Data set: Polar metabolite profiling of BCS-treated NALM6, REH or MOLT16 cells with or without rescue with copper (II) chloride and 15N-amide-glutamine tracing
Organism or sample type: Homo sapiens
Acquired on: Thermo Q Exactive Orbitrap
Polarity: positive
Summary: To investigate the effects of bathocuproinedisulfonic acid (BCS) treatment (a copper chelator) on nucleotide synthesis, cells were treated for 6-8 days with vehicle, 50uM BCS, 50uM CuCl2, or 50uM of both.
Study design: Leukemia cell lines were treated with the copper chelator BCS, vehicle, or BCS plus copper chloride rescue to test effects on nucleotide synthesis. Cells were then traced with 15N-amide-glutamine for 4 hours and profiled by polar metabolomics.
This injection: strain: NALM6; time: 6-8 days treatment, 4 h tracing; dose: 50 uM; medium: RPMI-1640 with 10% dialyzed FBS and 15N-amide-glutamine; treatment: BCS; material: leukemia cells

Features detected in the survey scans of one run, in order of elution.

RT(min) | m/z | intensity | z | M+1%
8.52 | 97.076 | 3.5e5 | - | -
8.52 | 73.076 | 3.1e5 | - | -
8.52 | 99.079 | 2.3e5 | - | -
8.52 | 124.082 | 1.3e5 | - | -
8.55 | 195.062 | 3.0e5 | - | -
8.55 | 178.035 | 1.4e5 | - | -
8.55 | 223.092 | 1.0e5 | - | -
8.55 | 324.091 | 8.1e4 | - | -
8.55 | 414.048 | 7.8e4 | - | -
8.55 | 113.023 | 6.9e4 | - | -
8.57 | 191.067 | 7.2e5 | - | -
8.57 | 201.087 | 6.5e5 | - | -
8.57 | 158.154 | 6.4e5 | - | -
8.57 | 209.077 | 6.1e5 | - | -
8.57 | 210.061 | 5.4e5 | - | -
8.57 | 238.092 | 5.0e5 | - | -
8.57 | 214.032 | 4.9e5 | - | -
8.57 | 203.103 | 4.7e5 | - | -
8.57 | 265.102 | 4.6e5 | - | -
8.57 | 246.060 | 4.5e5 | - | -
8.57 | 206.066 | 4.2e5 | - | -
8.57 | 231.097 | 4.1e5 | - | -
8.57 | 146.045 | 4.1e5 | - | -
8.57 | 337.030 | 3.5e5 | - | -
8.57 | 266.086 | 3.5e5 | - | -
8.57 | 319.076 | 3.3e5 | - | -
8.57 | 288.070 | 3.2e5 | - | -
8.57 | 469.039 | 3.0e5 | - | -
8.57 | 318.080 | 3.0e5 | - | -
8.57 | 319.063 | 2.9e5 | - | -
8.57 | 264.071 | 2.9e5 | - | -
8.57 | 291.051 | 2.8e5 | - | -
8.57 | 364.067 | 2.8e5 | - | -
8.57 | 150.076 | 2.8e5 | - | -
8.57 | 354.083 | 2.7e5 | - | -
8.57 | 464.083 | 2.7e5 | - | -
8.57 | 346.056 | 2.7e5 | - | -
8.57 | 142.050 | 2.6e5 | - | -
8.57 | 175.072 | 2.3e5 | - | -
8.57 | 336.072 | 2.3e5 | - | -
8.57 | 308.077 | 2.0e5 | - | -
8.57 | 292.113 | 1.8e5 | - | -
8.57 | 231.030 | 1.8e5 | - | -
8.57 | 321.091 | 1.8e5 | - | -
8.57 | 319.045 | 1.8e5 | - | -
8.57 | 368.038 | 1.8e5 | - | -
8.57 | 341.027 | 1.7e5 | - | -
8.57 | 129.018 | 1.7e5 | - | -
8.57 | 234.061 | 1.6e5 | - | -
8.57 | 176.056 | 1.6e5 | - | -
8.57 | 291.068 | 1.6e5 | - | -
8.57 | 304.065 | 1.6e5 | - | -
8.57 | 140.034 | 1.5e5 | - | -
8.57 | 363.083 | 1.5e5 | - | -
8.57 | 382.077 | 1.4e5 | - | -
8.57 | 401.068 | 1.4e5 | - | -
8.57 | 314.084 | 1.4e5 | - | -
8.57 | 183.077 | 1.4e5 | - | -
8.57 | 357.072 | 1.3e5 | - | -
8.57 | 407.080 | 1.2e5 | - | -
8.57 | 354.101 | 1.2e5 | - | -
8.57 | 345.041 | 1.2e5 | - | -
8.57 | 386.048 | 1.2e5 | - | -
8.57 | 213.087 | 1.2e5 | - | -
8.57 | 115.039 | 1.2e5 | - | -
8.57 | 188.056 | 1.1e5 | - | -
8.57 | 352.067 | 1.1e5 | - | -
8.57 | 200.056 | 1.1e5 | - | -
8.57 | 189.051 | 1.1e5 | - | -
8.57 | 118.050 | 1.0e5 | - | -
8.57 | 316.063 | 9.7e4 | - | -
8.57 | 180.051 | 9.7e4 | - | -
8.57 | 196.074 | 9.3e4 | - | -
8.57 | 270.060 | 9.0e4 | - | -
8.57 | 256.263 | 8.9e4 | - | -
8.57 | 379.086 | 8.9e4 | - | -
8.57 | 230.113 | 8.6e4 | - | -
8.57 | 268.042 | 8.2e4 | - | -
8.57 | 357.022 | 8.2e4 | - | -
8.57 | 186.040 | 8.2e4 | - | -
8.57 | 222.061 | 7.9e4 | - | -
8.57 | 290.055 | 7.7e4 | - | -
8.57 | 143.034 | 7.3e4 | - | -
8.57 | 229.043 | 7.3e4 | - | -
8.57 | 338.340 | 6.7e4 | - | -
8.60 | 375.090 | 8.4e4 | - | -
8.65 | 106.086 | 8.4e5 | - | -
8.65 | 344.107 | 6.6e5 | 1 | 15
8.65 | 184.024 | 2.7e5 | - | -
8.65 | 369.022 | 1.6e5 | - | -
8.65 | 207.061 | 1.4e5 | - | -
8.65 | 301.052 | 1.1e5 | - | -
8.65 | 329.047 | 8.4e4 | - | -
8.65 | 237.108 | 8.3e4 | - | -
8.65 | 236.998 | 7.5e4 | - | -
8.65 | 323.107 | 7.0e4 | - | -
8.65 | 389.055 | 6.7e4 | - | -
8.67 | 338.049 | 7.7e5 | - | -
8.67 | 340.046 | 7.4e5 | - | -
8.67 | 446.052 | 4.7e5 | - | -
8.67 | 444.055 | 4.7e5 | - | -
8.67 | 719.054 | 4.2e5 | - | -
8.67 | 336.052 | 4.0e5 | - | -
8.67 | 366.131 | 3.7e5 | - | -
8.67 | 310.112 | 3.7e5 | - | -
8.67 | 177.044 | 3.6e5 | - | -
8.67 | 342.043 | 3.6e5 | - | -
8.67 | 499.057 | 3.3e5 | - | -
8.67 | 332.094 | 3.2e5 | - | -
8.67 | 179.041 | 2.9e5 | - | -
8.67 | 448.049 | 2.9e5 | - | -
8.67 | 274.091 | 2.8e5 | - | -
8.67 | 132.061 | 2.8e5 | - | -
8.67 | 157.013 | 2.6e5 | - | -
8.67 | 343.160 | 2.5e5 | - | -
8.67 | 707.071 | 2.5e5 | - | -
8.67 | 203.103 | 2.5e5 | - | -
8.67 | 497.059 | 2.3e5 | - | -
8.67 | 214.091 | 2.3e5 | - | -
8.67 | 285.046 | 2.2e5 | - | -
8.67 | 501.054 | 2.1e5 | - | -
8.67 | 393.049 | 2.1e5 | - | -
8.67 | 721.051 | 1.9e5 | - | -
8.67 | 391.052 | 1.9e5 | - | -
8.67 | 347.057 | 1.9e5 | - | -
8.67 | 349.123 | 1.6e5 | - | -
8.67 | 442.058 | 1.4e5 | - | -
8.67 | 503.051 | 1.4e5 | - | -
8.67 | 283.049 | 1.4e5 | - | -
8.67 | 139.003 | 1.4e5 | - | -
8.67 | 287.043 | 1.4e5 | - | -
8.67 | 315.068 | 1.3e5 | - | -
8.67 | 552.060 | 1.2e5 | - | -
8.67 | 395.045 | 1.1e5 | - | -
8.67 | 79.229 | 1.1e5 | - | -
8.67 | 174.998 | 1.1e5 | - | -
8.67 | 375.197 | 1.0e5 | - | -
8.67 | 332.145 | 1.0e5 | - | -
8.67 | 212.067 | 7.6e4 | - | -
8.70 | 411.120 | 2.6e5 | - | -
8.70 | 149.035 | 8.1e4 | - | -
8.72 | 78.067 | 8.4e5 | - | -
8.72 | 104.107 | 3.6e5 | - | -
8.72 | 124.073 | 2.3e5 | - | -
8.72 | 133.063 | 1.7e5 | - | -
8.72 | 170.045 | 1.3e5 | - | -
8.72 | 342.101 | 1.0e5 | - | -
8.72 | 311.108 | 9.3e4 | - | -
8.72 | 310.123 | 9.0e4 | - | -
8.72 | 205.071 | 8.6e4 | - | -
8.74 | 676.058 | 3.0e5 | - | -
8.74 | 197.056 | 3.0e5 | - | -
8.74 | 361.086 | 1.4e5 | - | -
8.77 | 123.989 | 8.0e4 | - | -
8.77 | 276.194 | 6.9e4 | - | -
8.79 | 225.048 | 7.4e5 | - | -
8.79 | 355.067 | 6.6e5 | 1 | 17
8.79 | 234.080 | 3.2e5 | 1 | 27
8.79 | 255.058 | 2.7e5 | - | -
8.79 | 296.064 | 1.7e5 | - | -
8.79 | 322.123 | 1.6e5 | - | -
8.79 | 393.101 | 1.5e5 | - | -
8.79 | 113.035 | 1.4e5 | - | -
8.79 | 371.040 | 9.4e4 | - | -
8.79 | 197.045 | 7.5e4 | - | -
8.82 | 259.107 | 4.5e5 | - | -
8.82 | 362.082 | 3.8e5 | - | -
8.82 | 432.142 | 3.5e5 | - | -
8.82 | 284.105 | 3.5e5 | - | -
8.82 | 256.104 | 3.2e5 | - | -
8.82 | 251.123 | 3.1e5 | - | -
8.82 | 114.055 | 3.1e5 | - | -
8.82 | 296.096 | 2.9e5 | - | -
8.82 | 98.984 | 2.5e5 | - | -
8.82 | 135.096 | 2.4e5 | - | -
8.82 | 84.044 | 2.2e5 | - | -
8.82 | 294.108 | 2.1e5 | - | -
8.82 | 86.096 | 2.0e5 | - | -
8.82 | 239.149 | 1.9e5 | - | -
8.82 | 189.196 | 1.8e5 | - | -
8.82 | 499.216 | 1.6e5 | - | -
8.82 | 515.214 | 1.6e5 | - | -
8.82 | 71.073 | 1.6e5 | - | -
8.82 | 314.107 | 1.5e5 | - | -
8.82 | 72.056 | 1.4e5 | - | -
8.82 | 166.062 | 1.2e5 | - | -
8.82 | 199.060 | 1.2e5 | - | -
8.82 | 335.090 | 9.8e4 | - | -
8.82 | 204.064 | 9.2e4 | - | -
8.82 | 309.226 | 8.6e4 | - | -
8.82 | 270.147 | 7.9e4 | - | -
8.82 | 300.070 | 7.7e4 | - | -
8.82 | 118.065 | 7.5e4 | - | -
8.82 | 454.121 | 7.3e4 | - | -
8.84 | 141.999 | 3.0e5 | - | -
8.84 | 159.077 | 1.8e5 | - | -
8.84 | 461.358 | 1.4e5 | - | -
8.84 | 457.303 | 1.2e5 | - | -
8.84 | 431.146 | 7.3e4 | - | -
8.87 | 100.063 | 5.3e5 | - | -
